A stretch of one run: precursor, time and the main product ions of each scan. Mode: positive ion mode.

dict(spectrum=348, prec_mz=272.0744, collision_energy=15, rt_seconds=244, MZ=np.array([109.9902, 134.0879, 134.0995, 136.9322, 158.0939, 187.0063, 194.9177, 198.9317, 212.8774, 214.9203, 216.9128, 222.1562, 236.9335, 242.1528]), I=np.array([586, 534, 568, 637, 706, 517, 603, 789, 999, 620, 500, 551, 568, 964]))

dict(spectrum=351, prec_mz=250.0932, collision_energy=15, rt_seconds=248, MZ=np.array([119.0374, 120.0454, 132.9015, 132.9058, 133.9124, 136.0619, 148.1103, 149.9043, 150.9146, 151.9194, 151.9249, 162.0818, 167.9163, 168.9263]), I=np.array([45, 60, 79, 126, 48, 999, 46, 184, 85, 44, 49, 63, 209, 131]))

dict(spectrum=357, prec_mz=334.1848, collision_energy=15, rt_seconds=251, MZ=np.array([109.0654, 110.0700, 113.0583, 125.0177, 126.0248, 127.0303, 127.0748, 137.0598, 144.1024, 155.0699, 157.0672, 170.0750, 185.0978, 334.1841]), I=np.array([239, 27, 15, 56, 305, 20, 20, 106, 32, 12, 25, 18, 999, 108]))

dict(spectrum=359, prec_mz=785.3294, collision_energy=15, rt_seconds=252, MZ=np.array([136.0623, 148.0061, 165.0069, 207.0804, 271.0872, 301.0965, 317.0925, 318.0929, 348.0677, 404.1597, 405.1624, 406.1571, 439.1018, 785.3194]), I=np.array([142, 42, 35, 44, 43, 169, 409, 55, 70, 999, 254, 75, 63, 39]))

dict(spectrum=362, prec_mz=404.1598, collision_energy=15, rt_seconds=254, MZ=np.array([148.0067, 149.0131, 164.0009, 165.0051, 175.0725, 191.9955, 192.0565, 207.0805, 251.0661, 301.0990, 317.0923, 318.0944, 318.1022, 319.0903]), I=np.array([194, 73, 246, 112, 101, 271, 211, 285, 88, 145, 999, 97, 73, 81]))

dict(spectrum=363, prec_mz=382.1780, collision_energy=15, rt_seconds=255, MZ=np.array([110.0738, 126.0218, 136.0620, 185.0961, 185.1008, 186.0990, 186.1044, 187.0934, 188.1108, 188.1694, 232.8640, 248.8072, 249.0599, 329.8563]), I=np.array([67, 278, 233, 999, 691, 63, 126, 165, 79, 68, 70, 112, 175, 71]))

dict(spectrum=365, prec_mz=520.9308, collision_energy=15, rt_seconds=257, MZ=np.array([112.0877, 120.0464, 155.0795, 171.0666, 184.0711, 187.1069, 293.1172, 344.9760, 437.2566, 468.6701, 477.5672, 481.1953, 485.1143, 499.7314]), I=np.array([741, 539, 476, 476, 741, 931, 507, 710, 999, 835, 710, 507, 460, 500]))

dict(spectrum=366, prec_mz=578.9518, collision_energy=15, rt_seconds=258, MZ=np.array([110.0710, 130.0497, 136.0629, 185.1015, 203.9928, 249.0641, 249.0961, 325.1152, 411.0940, 507.5447, 515.2944, 520.9285, 521.5903, 561.2723]), I=np.array([927, 530, 554, 559, 524, 629, 602, 632, 524, 915, 482, 684, 548, 999]))

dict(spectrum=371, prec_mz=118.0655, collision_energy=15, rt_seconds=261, MZ=np.array([116.8285, 118.0658, 118.0713, 118.0862]), I=np.array([175, 999, 436, 155]))

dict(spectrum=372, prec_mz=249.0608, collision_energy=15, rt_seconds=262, MZ=np.array([119.0362, 121.0523, 132.9035, 135.0694, 136.0629, 148.0629, 149.9032, 149.9081, 160.0629, 162.0788, 167.9160, 188.0569, 190.9316, 234.0592]), I=np.array([220, 423, 480, 176, 999, 262, 151, 236, 187, 793, 205, 202, 187, 160]))

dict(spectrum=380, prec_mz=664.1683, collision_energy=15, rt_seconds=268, MZ=np.array([142.0862, 177.0331, 231.0448, 259.1113, 288.0618, 293.0984, 437.1498, 438.1537, 439.1462, 535.1251, 548.1854, 566.1912, 567.1972, 664.1699]), I=np.array([128, 163, 121, 93, 69, 417, 999, 181, 110, 112, 69, 575, 110, 381]))

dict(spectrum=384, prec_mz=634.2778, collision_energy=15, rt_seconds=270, MZ=np.array([129.1012, 230.1139, 362.0400, 377.0560, 384.9695, 506.0927, 506.1017, 554.5417, 562.6232, 577.2830, 600.3035, 615.7729, 634.2689, 634.2847]), I=np.array([532, 597, 604, 762, 669, 716, 716, 568, 683, 748, 604, 647, 988, 999]))

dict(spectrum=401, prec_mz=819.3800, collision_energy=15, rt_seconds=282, MZ=np.array([483.0645, 716.6834, 789.0274, 795.0310, 799.3716, 805.0392, 805.3735, 809.3676, 809.7042, 809.7211, 810.0358, 810.0569, 814.3808, 819.3802]), I=np.array([47, 47, 64, 77, 55, 64, 53, 52, 47, 46, 65, 51, 40, 999]))

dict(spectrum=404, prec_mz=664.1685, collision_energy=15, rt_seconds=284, MZ=np.array([147.0924, 231.0440, 259.1099, 261.1265, 293.0975, 437.1511, 438.1516, 535.1301, 548.1821, 566.1920, 567.1935, 568.1920, 664.1588, 664.1741]), I=np.array([180, 172, 80, 85, 327, 999, 195, 99, 116, 620, 165, 78, 152, 165]))

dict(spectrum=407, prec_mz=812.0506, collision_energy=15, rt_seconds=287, MZ=np.array([136.0621, 250.0912, 454.3137, 461.0805, 462.0818, 463.0953, 483.0633, 755.1259, 761.0226, 769.3846, 774.0317, 779.3634, 790.0234, 806.7030]), I=np.array([999, 456, 255, 661, 311, 277, 452, 361, 295, 383, 270, 501, 281, 465]))

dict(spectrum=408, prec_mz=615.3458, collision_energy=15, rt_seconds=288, MZ=np.array([102.0538, 129.1037, 146.0652, 158.0437, 174.0554, 257.1976, 301.0663, 303.0985, 508.7313, 541.2306, 545.6802, 585.7708, 606.3173, 615.3494]), I=np.array([238, 573, 339, 216, 475, 284, 202, 240, 276, 216, 238, 235, 243, 999]))

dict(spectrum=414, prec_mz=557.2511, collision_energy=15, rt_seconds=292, MZ=np.array([110.0715, 156.0486, 221.1066, 241.1064, 285.1361, 322.0736, 421.1701, 429.1691, 448.1922, 476.7579, 525.2246, 543.2375, 550.2045, 557.2519]), I=np.array([999, 335, 452, 315, 285, 274, 295, 330, 356, 280, 361, 418, 330, 648]))

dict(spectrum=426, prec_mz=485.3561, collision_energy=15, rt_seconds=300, MZ=np.array([116.0745, 122.0742, 199.1037, 241.1321, 288.6955, 297.3557, 321.0975, 348.1349, 413.8581, 461.6865, 465.1992, 466.7532, 478.7229, 485.3568]), I=np.array([294, 347, 426, 390, 647, 447, 294, 305, 363, 489, 313, 405, 479, 999]))

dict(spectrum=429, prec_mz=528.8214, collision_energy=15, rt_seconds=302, MZ=np.array([110.0725, 129.1042, 155.0821, 173.0905, 185.0954, 199.1093, 226.0868, 257.1925, 286.2271, 370.2477, 411.8503, 519.8198, 520.3201, 528.8257]), I=np.array([307, 999, 369, 473, 297, 235, 227, 543, 246, 214, 353, 219, 545, 559]))

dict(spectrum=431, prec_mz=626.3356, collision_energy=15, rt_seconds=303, MZ=np.array([129.1018, 136.0760, 155.0825, 174.0591, 407.2711, 478.2650, 534.6056, 545.2466, 562.7950, 580.8758, 597.3248, 613.2999, 626.3263, 626.3372]), I=np.array([308, 204, 169, 163, 165, 193, 160, 160, 238, 161, 252, 228, 458, 999]))

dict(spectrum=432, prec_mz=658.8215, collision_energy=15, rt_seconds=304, MZ=np.array([401.8874, 473.5387, 486.9554, 520.2479, 561.2550, 562.2697, 564.7776, 594.7476, 616.2368, 617.7887, 620.3290, 637.7274, 643.6216, 658.8272]), I=np.array([465, 517, 500, 477, 459, 491, 488, 448, 459, 626, 999, 448, 540, 436]))

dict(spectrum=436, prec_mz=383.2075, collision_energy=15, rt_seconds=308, MZ=np.array([121.0834, 126.0259, 129.1017, 137.0725, 163.0994, 192.8768, 218.9785, 253.0944, 256.9718, 266.8197, 286.0814, 293.0922, 303.0857, 327.0878]), I=np.array([397, 351, 545, 426, 374, 458, 503, 361, 458, 603, 381, 717, 359, 999]))

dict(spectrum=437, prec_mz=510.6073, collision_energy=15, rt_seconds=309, MZ=np.array([109.0770, 179.0214, 209.1254, 227.1004, 238.1210, 250.1160, 255.0450, 266.0803, 302.1552, 304.0265, 335.1718, 361.6891, 380.2182, 471.5002]), I=np.array([532, 488, 488, 999, 586, 496, 623, 646, 593, 548, 706, 691, 518, 488]))

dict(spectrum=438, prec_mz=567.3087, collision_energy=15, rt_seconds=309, MZ=np.array([112.0374, 131.0443, 136.0775, 142.0343, 199.0683, 199.1090, 417.2373, 435.2513, 501.2762, 534.9059, 538.3027, 553.8825, 558.2644, 561.6167]), I=np.array([793, 626, 783, 637, 999, 731, 699, 752, 637, 825, 679, 658, 710, 658]))

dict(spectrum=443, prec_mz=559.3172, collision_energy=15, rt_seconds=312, MZ=np.array([112.0866, 115.0854, 136.0757, 211.1178, 341.1951, 454.2732, 481.0994, 507.5854, 536.7711, 540.2874, 541.3149, 544.2334, 556.4608, 559.3155]), I=np.array([55, 36, 32, 63, 75, 52, 44, 44, 44, 37, 54, 33, 50, 999]))

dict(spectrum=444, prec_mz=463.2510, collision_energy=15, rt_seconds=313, MZ=np.array([110.0709, 112.0879, 120.0792, 127.0532, 136.0611, 136.0767, 148.0621, 162.0789, 163.0847, 175.1181, 192.0512, 252.0684, 252.0740, 345.6820]), I=np.array([626, 417, 441, 446, 632, 882, 460, 977, 397, 543, 679, 999, 799, 422]))

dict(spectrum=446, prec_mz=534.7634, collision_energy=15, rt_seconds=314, MZ=np.array([110.0730, 120.0830, 129.1020, 136.0773, 149.9513, 169.1359, 256.0425, 260.1659, 407.0461, 456.7242, 478.7584, 513.5051, 527.0053, 528.4893]), I=np.array([454, 377, 999, 317, 389, 338, 400, 284, 307, 400, 435, 311, 579, 288]))

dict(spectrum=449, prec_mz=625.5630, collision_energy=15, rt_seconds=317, MZ=np.array([129.1034, 246.1573, 255.1488, 308.8658, 401.2262, 483.3193, 519.1428, 551.5778, 559.3236, 581.2681, 592.3047, 617.4906, 620.7957, 622.6882]), I=np.array([530, 546, 653, 536, 592, 684, 569, 538, 569, 630, 738, 553, 999, 630]))

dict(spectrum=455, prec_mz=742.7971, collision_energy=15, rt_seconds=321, MZ=np.array([554.7587, 625.1185, 636.8492, 670.2513, 677.2654, 677.7570, 685.7829, 713.3264, 715.1876, 733.7781, 733.7973, 734.2778, 742.7883, 742.8015]), I=np.array([116, 116, 131, 116, 406, 116, 410, 105, 152, 108, 219, 137, 999, 462]))

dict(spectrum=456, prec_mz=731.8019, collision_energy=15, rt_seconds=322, MZ=np.array([185.0938, 593.2721, 674.7900, 687.6853, 688.2808, 698.6902, 707.6416, 708.9190, 711.4811, 723.2778, 723.3021, 723.7798, 725.4360, 731.7975]), I=np.array([211, 111, 203, 125, 113, 143, 127, 119, 137, 222, 209, 414, 113, 999]))

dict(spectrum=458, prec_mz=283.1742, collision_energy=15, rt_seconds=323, MZ=np.array([110.0746, 129.1043, 155.9715, 159.0896, 167.1221, 169.0734, 172.0936, 186.1087, 187.0996, 187.8921, 209.8717, 214.0971, 242.0921, 243.0870]), I=np.array([346, 295, 279, 262, 357, 290, 279, 262, 256, 273, 999, 517, 379, 279]))

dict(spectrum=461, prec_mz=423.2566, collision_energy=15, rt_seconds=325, MZ=np.array([129.1028, 130.0854, 136.0758, 159.0938, 168.0490, 175.1192, 180.0791, 186.1080, 197.1145, 235.1197, 253.0922, 283.1489, 323.0451, 398.7766]), I=np.array([775, 999, 795, 918, 673, 642, 760, 683, 703, 714, 856, 662, 724, 724]))

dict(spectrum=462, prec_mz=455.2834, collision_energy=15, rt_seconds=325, MZ=np.array([110.0716, 112.0865, 155.0849, 158.0905, 195.1133, 198.0661, 221.9879, 262.1690, 276.0840, 304.1464, 368.1898, 369.8621, 448.7014, 455.2812]), I=np.array([999, 344, 299, 346, 303, 619, 337, 278, 329, 295, 271, 474, 320, 290]))

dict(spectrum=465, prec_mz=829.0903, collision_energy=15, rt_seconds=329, MZ=np.array([129.1028, 240.1357, 344.7629, 462.2418, 483.0695, 484.0680, 566.0093, 795.7817, 800.8640, 821.3791, 823.4122, 824.0837, 824.4200, 829.0939]), I=np.array([104, 43, 49, 42, 46, 40, 41, 48, 42, 64, 46, 48, 43, 999]))

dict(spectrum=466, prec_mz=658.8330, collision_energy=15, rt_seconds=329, MZ=np.array([102.0552, 129.0998, 129.1057, 345.1773, 424.2211, 451.1558, 563.2041, 579.3016, 596.6545, 601.2545, 620.2511, 630.2651, 643.1616, 658.8387]), I=np.array([282, 280, 391, 339, 264, 325, 872, 283, 427, 248, 347, 296, 275, 999]))

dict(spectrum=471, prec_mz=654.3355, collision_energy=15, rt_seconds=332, MZ=np.array([101.0736, 129.1018, 187.1411, 205.0981, 507.2557, 549.8318, 571.7493, 575.9998, 608.3665, 625.5824, 637.8374, 642.7446, 643.0250, 646.9660]), I=np.array([559, 765, 589, 756, 892, 999, 547, 571, 595, 886, 585, 541, 999, 565]))

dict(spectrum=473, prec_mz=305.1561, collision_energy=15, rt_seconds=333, MZ=np.array([110.0729, 120.0827, 145.9245, 159.0921, 162.0285, 175.9376, 188.0090, 188.0691, 205.1360, 207.8785, 209.8759, 228.8822, 263.1282, 305.1561]), I=np.array([20, 26, 18, 21, 38, 20, 19, 24, 18, 49, 31, 24, 18, 999]))

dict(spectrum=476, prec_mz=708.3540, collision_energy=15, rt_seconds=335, MZ=np.array([129.1060, 248.8652, 346.6724, 586.2113, 602.7401, 619.2845, 670.7964, 671.0226, 676.5659, 678.2854, 698.8889, 703.8388, 705.6702, 708.3501]), I=np.array([643, 490, 544, 457, 441, 500, 506, 533, 871, 517, 441, 512, 626, 999]))

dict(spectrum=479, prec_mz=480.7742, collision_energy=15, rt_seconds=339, MZ=np.array([110.0705, 115.0849, 120.0807, 136.0780, 214.0985, 237.1247, 242.7942, 252.1041, 317.1714, 381.2280, 467.5705, 471.9036, 475.5015, 480.7791]), I=np.array([634, 598, 666, 999, 558, 596, 519, 509, 637, 646, 519, 607, 588, 960]))

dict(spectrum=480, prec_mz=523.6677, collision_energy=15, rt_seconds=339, MZ=np.array([129.0994, 129.1034, 136.0571, 136.0612, 225.0992, 232.1172, 266.1514, 268.8302, 305.0842, 314.0384, 404.2349, 427.1521, 489.2388, 495.5123]), I=np.array([230, 462, 226, 999, 206, 237, 203, 200, 204, 249, 209, 200, 329, 273]))

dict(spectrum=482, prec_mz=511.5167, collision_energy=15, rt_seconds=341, MZ=np.array([120.0796, 120.0871, 129.1017, 209.0911, 287.1507, 415.1949, 422.0529, 441.4231, 450.9775, 451.2255, 467.2259, 496.5056, 500.0148, 511.5135]), I=np.array([361, 344, 364, 418, 999, 446, 361, 473, 437, 517, 576, 348, 353, 973]))

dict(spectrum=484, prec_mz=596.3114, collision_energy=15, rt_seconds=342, MZ=np.array([110.0706, 115.0880, 119.0513, 136.0753, 312.7149, 318.1628, 427.2352, 499.2515, 531.9074, 562.4764, 572.7973, 573.8643, 574.2205, 578.6749]), I=np.array([999, 615, 805, 852, 674, 627, 604, 782, 651, 612, 767, 619, 674, 666]))

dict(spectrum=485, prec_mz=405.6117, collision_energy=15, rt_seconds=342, MZ=np.array([103.0553, 110.0720, 112.0915, 115.0867, 120.0819, 129.1020, 130.0510, 130.0872, 136.0626, 147.1099, 237.1381, 270.1299, 277.1198, 287.1503]), I=np.array([74, 100, 75, 101, 999, 172, 67, 94, 79, 73, 87, 67, 86, 103]))

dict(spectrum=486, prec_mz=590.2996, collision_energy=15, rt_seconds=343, MZ=np.array([129.1031, 167.0816, 240.1333, 358.1566, 399.1132, 435.6899, 447.2512, 504.2218, 514.9644, 521.2423, 529.2437, 536.2618, 568.8079, 583.9587]), I=np.array([983, 604, 999, 548, 506, 618, 492, 534, 499, 583, 503, 527, 506, 485]))

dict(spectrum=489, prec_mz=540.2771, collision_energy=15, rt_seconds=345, MZ=np.array([110.0713, 112.0874, 141.1022, 155.1211, 169.1005, 185.0925, 228.1328, 282.3180, 286.1382, 341.1833, 357.1351, 384.2768, 389.7241, 500.5773]), I=np.array([433, 642, 953, 598, 550, 516, 528, 490, 433, 999, 538, 419, 409, 500]))

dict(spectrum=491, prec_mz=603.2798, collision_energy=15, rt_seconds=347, MZ=np.array([129.1016, 308.0944, 330.6740, 468.2266, 492.5948, 501.7180, 516.7851, 538.7111, 551.2151, 558.2587, 567.0874, 583.6048, 585.2716, 595.7433]), I=np.array([671, 724, 671, 640, 816, 625, 648, 755, 732, 572, 999, 793, 557, 633]))

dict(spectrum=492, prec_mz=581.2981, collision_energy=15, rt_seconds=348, MZ=np.array([110.0710, 129.0994, 129.1049, 227.0995, 459.5015, 498.7810, 528.8094, 537.7667, 540.6446, 554.2416, 560.7338, 562.2886, 569.7625, 572.5984]), I=np.array([624, 695, 999, 716, 655, 670, 747, 687, 647, 616, 624, 678, 547, 593]))

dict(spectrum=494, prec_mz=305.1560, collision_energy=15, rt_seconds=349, MZ=np.array([107.0602, 133.0654, 134.0717, 146.0704, 148.0646, 159.0665, 183.0946, 184.0881, 200.1181, 201.1243, 202.1357, 218.1306, 219.1313, 305.1567]), I=np.array([22, 40, 73, 68, 27, 33, 24, 29, 280, 45, 25, 108, 22, 999]))

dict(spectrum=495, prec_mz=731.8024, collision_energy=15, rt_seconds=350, MZ=np.array([470.5739, 652.1511, 663.9942, 673.5815, 687.2993, 695.2927, 707.8287, 714.4943, 720.4655, 723.2730, 723.2924, 723.7910, 724.2897, 731.8076]), I=np.array([68, 82, 72, 71, 89, 67, 107, 71, 86, 88, 519, 528, 72, 999]))

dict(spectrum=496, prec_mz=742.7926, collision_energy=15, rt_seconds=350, MZ=np.array([187.9588, 453.7482, 493.1497, 662.2937, 676.7764, 677.2726, 685.7761, 685.7902, 685.8226, 725.7665, 730.1243, 735.2934, 742.7828, 742.7982]), I=np.array([164, 177, 169, 158, 281, 204, 157, 251, 166, 208, 168, 268, 630, 999]))

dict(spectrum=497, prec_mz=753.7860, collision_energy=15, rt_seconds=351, MZ=np.array([359.9769, 444.1437, 648.7720, 652.2737, 655.3466, 661.0101, 683.6878, 723.3252, 724.8163, 732.7611, 733.1285, 733.9229, 751.0438, 753.7860]), I=np.array([192, 192, 250, 289, 192, 187, 199, 192, 218, 192, 211, 187, 277, 999]))

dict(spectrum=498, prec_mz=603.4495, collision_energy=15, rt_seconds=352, MZ=np.array([129.1025, 136.0766, 346.2866, 486.7394, 489.4246, 501.7922, 533.8378, 560.5448, 570.6390, 587.2379, 589.9230, 593.2776, 598.2935, 601.0644]), I=np.array([892, 999, 710, 801, 991, 842, 677, 999, 768, 660, 685, 801, 660, 660]))

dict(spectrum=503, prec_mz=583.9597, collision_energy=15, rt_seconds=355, MZ=np.array([129.0995, 167.0812, 185.0933, 347.0981, 428.0413, 480.8152, 521.7451, 527.2084, 559.2574, 560.7364, 561.2335, 567.5754, 576.6227, 580.6281]), I=np.array([714, 445, 531, 411, 382, 435, 999, 363, 382, 647, 389, 368, 421, 569]))

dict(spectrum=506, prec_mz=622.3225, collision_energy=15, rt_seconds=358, MZ=np.array([129.0999, 129.1032, 130.0489, 130.0860, 167.0828, 195.1128, 251.1456, 516.2328, 562.7697, 585.3063, 586.2610, 617.2956, 622.3179, 622.3286]), I=np.array([432, 606, 310, 297, 254, 290, 279, 303, 345, 379, 264, 379, 710, 999]))

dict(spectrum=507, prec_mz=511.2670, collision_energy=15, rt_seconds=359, MZ=np.array([110.0699, 112.0851, 113.0734, 120.0807, 129.1037, 156.0764, 287.1496, 296.0870, 443.1436, 468.1776, 488.1233, 499.8848, 500.2621, 511.2617]), I=np.array([217, 251, 230, 470, 222, 253, 264, 319, 206, 196, 321, 272, 230, 999]))

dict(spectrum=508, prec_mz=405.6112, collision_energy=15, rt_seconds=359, MZ=np.array([120.0793, 129.1054, 130.0518, 136.0623, 136.0755, 140.0794, 141.0990, 253.2593, 257.1031, 274.2033, 297.6763, 309.1137, 316.8490, 363.0382]), I=np.array([372, 287, 372, 999, 381, 403, 331, 260, 340, 255, 318, 278, 426, 296]))

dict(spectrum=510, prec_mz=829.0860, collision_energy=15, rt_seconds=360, MZ=np.array([226.9688, 250.1016, 381.1127, 461.0869, 465.0542, 483.0642, 484.0632, 709.3591, 776.5306, 807.6562, 822.2973, 825.6192, 826.1808, 829.0939]), I=np.array([69, 38, 50, 40, 34, 999, 136, 38, 41, 36, 41, 34, 34, 134]))

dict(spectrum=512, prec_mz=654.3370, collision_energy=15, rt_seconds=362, MZ=np.array([129.0662, 129.1008, 240.1349, 280.1255, 475.0920, 480.7489, 485.1240, 552.9557, 568.2794, 645.2881, 649.8330, 650.3303, 650.3611, 654.3325]), I=np.array([293, 653, 249, 247, 237, 237, 272, 286, 255, 305, 242, 502, 251, 999]))

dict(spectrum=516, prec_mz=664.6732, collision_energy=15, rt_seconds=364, MZ=np.array([129.1015, 147.0900, 437.1529, 438.1521, 438.1617, 456.9893, 497.7601, 498.2719, 566.1879, 591.7027, 594.9877, 598.2532, 643.6608, 645.2852]), I=np.array([999, 407, 680, 566, 530, 439, 675, 407, 413, 453, 537, 541, 527, 402]))

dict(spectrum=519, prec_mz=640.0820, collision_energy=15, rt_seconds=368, MZ=np.array([102.0554, 110.0717, 129.1036, 353.1161, 360.1655, 386.1905, 527.2810, 529.3013, 587.7132, 598.3112, 598.6661, 616.7798, 637.3204, 638.5553]), I=np.array([642, 999, 572, 433, 477, 433, 800, 626, 544, 516, 528, 605, 450, 699]))

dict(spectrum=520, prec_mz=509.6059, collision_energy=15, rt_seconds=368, MZ=np.array([110.0722, 111.0564, 129.1036, 130.0893, 217.1045, 234.1350, 240.0493, 244.1276, 335.2328, 344.1760, 361.9098, 444.2152, 448.7386, 475.6812]), I=np.array([683, 582, 856, 530, 577, 625, 539, 834, 617, 625, 999, 585, 573, 539]))

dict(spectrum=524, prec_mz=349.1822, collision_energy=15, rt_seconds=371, MZ=np.array([136.0620, 137.0647, 214.0791, 349.1826]), I=np.array([48, 6, 5, 999]))

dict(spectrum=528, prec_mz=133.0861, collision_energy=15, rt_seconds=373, MZ=np.array([131.0720]), I=np.array([999]))

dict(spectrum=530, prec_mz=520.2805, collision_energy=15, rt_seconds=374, MZ=np.array([129.1021, 136.0611, 153.1032, 156.0686, 187.1077, 231.0385, 254.1092, 329.1533, 339.1826, 373.2034, 374.1776, 440.5146, 476.4540, 499.2719]), I=np.array([518, 999, 225, 214, 252, 282, 217, 322, 257, 211, 203, 287, 420, 260]))

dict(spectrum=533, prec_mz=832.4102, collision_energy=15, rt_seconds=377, MZ=np.array([129.0995, 138.0926, 169.0959, 246.0882, 483.0578, 729.8546, 742.8411, 751.3859, 761.1742, 765.3557, 778.4074, 779.8531, 798.2960, 821.3137]), I=np.array([640, 580, 838, 892, 794, 999, 696, 847, 642, 642, 660, 624, 722, 642]))

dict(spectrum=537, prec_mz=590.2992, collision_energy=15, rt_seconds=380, MZ=np.array([120.0812, 129.1019, 136.0756, 173.1462, 177.1013, 181.0936, 189.1002, 222.1249, 499.5217, 507.0583, 516.2661, 535.7607, 563.1105, 573.8439]), I=np.array([932, 952, 466, 999, 421, 416, 564, 663, 466, 475, 533, 385, 403, 511]))

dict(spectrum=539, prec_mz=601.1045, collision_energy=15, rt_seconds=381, MZ=np.array([112.0882, 129.1016, 167.1199, 185.0980, 250.1681, 417.3000, 492.2119, 512.8262, 517.2611, 545.2329, 581.2604, 593.7643, 594.2530, 595.2943]), I=np.array([723, 738, 624, 671, 581, 619, 619, 999, 597, 716, 581, 842, 635, 693]))

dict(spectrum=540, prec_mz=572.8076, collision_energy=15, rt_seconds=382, MZ=np.array([120.0797, 138.0663, 144.1056, 189.0854, 339.1115, 380.7813, 403.2049, 433.9456, 515.2795, 516.0043, 516.7643, 521.8892, 539.2559, 545.2604]), I=np.array([814, 442, 570, 463, 604, 583, 536, 483, 999, 778, 483, 657, 764, 483]))

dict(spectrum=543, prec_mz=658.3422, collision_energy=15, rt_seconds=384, MZ=np.array([121.0849, 129.1028, 133.0617, 136.0780, 456.1618, 565.6428, 580.7457, 629.2983, 631.2903, 634.7150, 646.3091, 653.3276, 656.4742, 658.3486]), I=np.array([381, 487, 386, 514, 346, 341, 332, 483, 417, 434, 408, 473, 390, 999]))

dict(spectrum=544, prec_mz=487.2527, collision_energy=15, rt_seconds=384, MZ=np.array([104.0523, 112.0919, 113.0740, 129.1028, 139.0891, 254.0668, 278.1291, 317.1988, 364.1063, 409.8373, 418.2106, 421.2190, 447.2169, 449.1629]), I=np.array([522, 999, 900, 628, 522, 613, 507, 636, 500, 779, 605, 538, 522, 810]))

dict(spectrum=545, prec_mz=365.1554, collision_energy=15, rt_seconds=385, MZ=np.array([100.9901, 110.0715, 120.0797, 130.0674, 137.0731, 145.1016, 171.1224, 181.0845, 195.1082, 226.1001, 258.7861, 262.1531, 289.8354, 365.1559]), I=np.array([93, 130, 78, 78, 89, 84, 77, 81, 76, 76, 95, 74, 78, 999]))

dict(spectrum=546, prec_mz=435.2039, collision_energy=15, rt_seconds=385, MZ=np.array([102.0567, 110.0716, 127.0845, 198.0670, 207.0556, 227.1153, 243.0860, 297.0981, 334.0971, 341.1224, 359.1342, 378.1577, 396.0969, 421.0852]), I=np.array([410, 820, 665, 451, 363, 448, 999, 344, 424, 650, 556, 424, 325, 577]))

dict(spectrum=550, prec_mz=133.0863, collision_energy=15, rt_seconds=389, MZ=np.array([114.0007, 117.0545, 119.0332, 121.0752]), I=np.array([306, 401, 775, 999]))

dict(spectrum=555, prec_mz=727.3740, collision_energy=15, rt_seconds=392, MZ=np.array([126.0561, 141.1017, 655.3367, 655.3588, 655.6795, 655.6947, 656.3412, 656.3629, 672.0535, 685.8753, 686.2731, 700.2627, 701.6420, 706.3554]), I=np.array([526, 441, 917, 486, 999, 560, 514, 475, 496, 594, 539, 455, 526, 751]))

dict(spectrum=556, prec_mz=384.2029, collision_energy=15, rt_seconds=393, MZ=np.array([110.0728, 112.0860, 120.0804, 157.0612, 170.0606, 198.9263, 206.1525, 211.1550, 219.0724, 229.1023, 232.1386, 265.8459, 292.1968, 319.0894]), I=np.array([555, 579, 783, 669, 566, 546, 566, 999, 536, 598, 546, 587, 536, 546]))

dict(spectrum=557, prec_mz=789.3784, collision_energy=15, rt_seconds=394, MZ=np.array([136.0612, 453.1942, 667.2180, 700.2890, 731.2530, 745.3576, 747.3566, 754.0194, 767.9061, 770.6226, 779.3761, 779.6872, 779.7066, 789.3781]), I=np.array([490, 233, 219, 240, 221, 391, 399, 233, 363, 243, 435, 245, 788, 999]))

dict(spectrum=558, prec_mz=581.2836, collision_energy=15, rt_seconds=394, MZ=np.array([110.0731, 129.0658, 129.1044, 155.0830, 167.0810, 195.1142, 433.1733, 525.0083, 544.2856, 561.7776, 564.2204, 568.2116, 569.3364, 574.7488]), I=np.array([999, 475, 686, 432, 454, 481, 421, 432, 535, 421, 495, 432, 834, 475]))

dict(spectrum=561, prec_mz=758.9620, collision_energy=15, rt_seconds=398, MZ=np.array([159.0779, 169.0956, 283.1363, 284.1239, 472.1996, 499.1903, 560.9772, 662.6673, 673.3651, 679.3271, 685.8231, 715.3091, 739.7490, 757.3849]), I=np.array([601, 895, 515, 680, 644, 619, 714, 650, 527, 999, 711, 619, 533, 856]))

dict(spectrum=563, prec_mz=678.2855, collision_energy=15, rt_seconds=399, MZ=np.array([115.0875, 130.0480, 147.0955, 169.0918, 209.1316, 407.1999, 465.9984, 645.3137, 658.9392, 661.8059, 664.5421, 666.0882, 669.7037, 678.2925]), I=np.array([999, 836, 825, 588, 740, 693, 589, 725, 653, 645, 621, 661, 876, 860]))

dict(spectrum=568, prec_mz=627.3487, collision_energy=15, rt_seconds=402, MZ=np.array([183.1485, 225.2154, 326.7772, 444.1822, 535.2121, 566.2672, 568.6057, 568.7557, 576.2364, 583.3226, 597.2855, 605.3337, 605.3436, 627.3475]), I=np.array([254, 247, 238, 401, 468, 267, 238, 421, 288, 407, 291, 287, 304, 999]))

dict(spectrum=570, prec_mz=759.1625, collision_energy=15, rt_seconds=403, MZ=np.array([129.1026, 159.0758, 227.0644, 419.6907, 541.2903, 642.7987, 701.0204, 702.3157, 717.7236, 723.8488, 736.8438, 739.4592, 742.6042, 744.6607]), I=np.array([999, 473, 403, 428, 387, 366, 366, 515, 424, 382, 391, 465, 371, 375]))

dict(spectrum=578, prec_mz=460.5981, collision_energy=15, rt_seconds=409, MZ=np.array([110.0720, 112.0874, 115.0864, 116.0725, 120.0792, 129.1011, 156.1125, 158.0956, 171.8591, 173.1313, 175.1184, 252.0757, 271.1748, 362.7025]), I=np.array([454, 389, 462, 495, 344, 458, 999, 639, 674, 520, 946, 345, 601, 397]))

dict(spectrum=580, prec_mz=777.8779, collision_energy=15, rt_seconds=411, MZ=np.array([110.0703, 245.0780, 582.7959, 633.2371, 669.6425, 703.3139, 727.6105, 736.3126, 742.3412, 751.5449, 755.6321, 762.6456, 769.1171, 776.3177]), I=np.array([866, 678, 621, 688, 895, 999, 673, 644, 829, 636, 755, 673, 969, 644]))

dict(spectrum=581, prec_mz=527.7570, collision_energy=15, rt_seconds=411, MZ=np.array([110.0711, 129.1011, 144.0805, 191.0816, 299.1377, 318.1306, 432.9444, 456.7441, 461.6974, 490.2138, 490.2353, 496.2749, 512.7342, 527.7524]), I=np.array([560, 999, 544, 552, 552, 527, 544, 600, 511, 885, 609, 754, 641, 996]))

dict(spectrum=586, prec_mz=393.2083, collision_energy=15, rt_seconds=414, MZ=np.array([393.2080]), I=np.array([999]))

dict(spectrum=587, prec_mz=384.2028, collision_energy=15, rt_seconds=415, MZ=np.array([112.0884, 133.0857, 155.0849, 175.1214, 177.1105, 177.1161, 185.0957, 199.8377, 266.1111, 281.8114, 283.1768, 299.1234, 368.1917, 371.2254]), I=np.array([99, 999, 111, 67, 169, 74, 86, 75, 85, 96, 69, 90, 68, 282]))

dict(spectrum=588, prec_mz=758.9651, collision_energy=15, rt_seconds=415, MZ=np.array([129.1024, 141.1024, 157.0961, 217.0827, 227.0647, 240.1384, 245.0743, 387.1463, 550.1187, 586.3028, 672.0436, 684.3118, 739.2642, 743.3349]), I=np.array([662, 565, 399, 407, 999, 389, 495, 413, 399, 398, 577, 467, 403, 386]))

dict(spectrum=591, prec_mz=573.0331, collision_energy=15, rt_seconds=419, MZ=np.array([129.1014, 155.0860, 167.0799, 500.2719, 507.0136, 507.0246, 511.2615, 511.2737, 511.5116, 511.5252, 522.9479, 526.7866, 541.2643, 560.2194]), I=np.array([999, 542, 536, 594, 476, 555, 515, 511, 562, 758, 721, 513, 669, 646]))

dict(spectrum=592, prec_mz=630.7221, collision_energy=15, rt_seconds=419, MZ=np.array([104.0527, 115.0849, 129.1011, 240.1334, 447.2216, 570.5016, 571.7256, 582.7028, 592.8192, 613.2734, 624.3117, 625.9195, 627.3095, 630.7174]), I=np.array([259, 282, 373, 199, 191, 462, 176, 199, 181, 179, 415, 171, 225, 999]))

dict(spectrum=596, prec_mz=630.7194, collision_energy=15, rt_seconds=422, MZ=np.array([104.0537, 129.1036, 169.1330, 181.0964, 201.1249, 367.2261, 542.7709, 551.6215, 566.8931, 593.4698, 622.2323, 627.7205, 628.6986, 630.7264]), I=np.array([694, 753, 493, 478, 463, 500, 633, 527, 523, 467, 500, 999, 519, 752]))

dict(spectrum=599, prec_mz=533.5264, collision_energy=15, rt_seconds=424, MZ=np.array([120.0830, 129.1052, 136.0760, 172.0401, 208.0639, 281.1269, 340.1437, 359.1400, 386.0959, 441.2805, 449.2248, 468.4323, 505.7309, 522.6119]), I=np.array([999, 724, 653, 527, 637, 598, 700, 511, 582, 518, 582, 700, 732, 779]))

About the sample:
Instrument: Waters SYNAPT G2-S
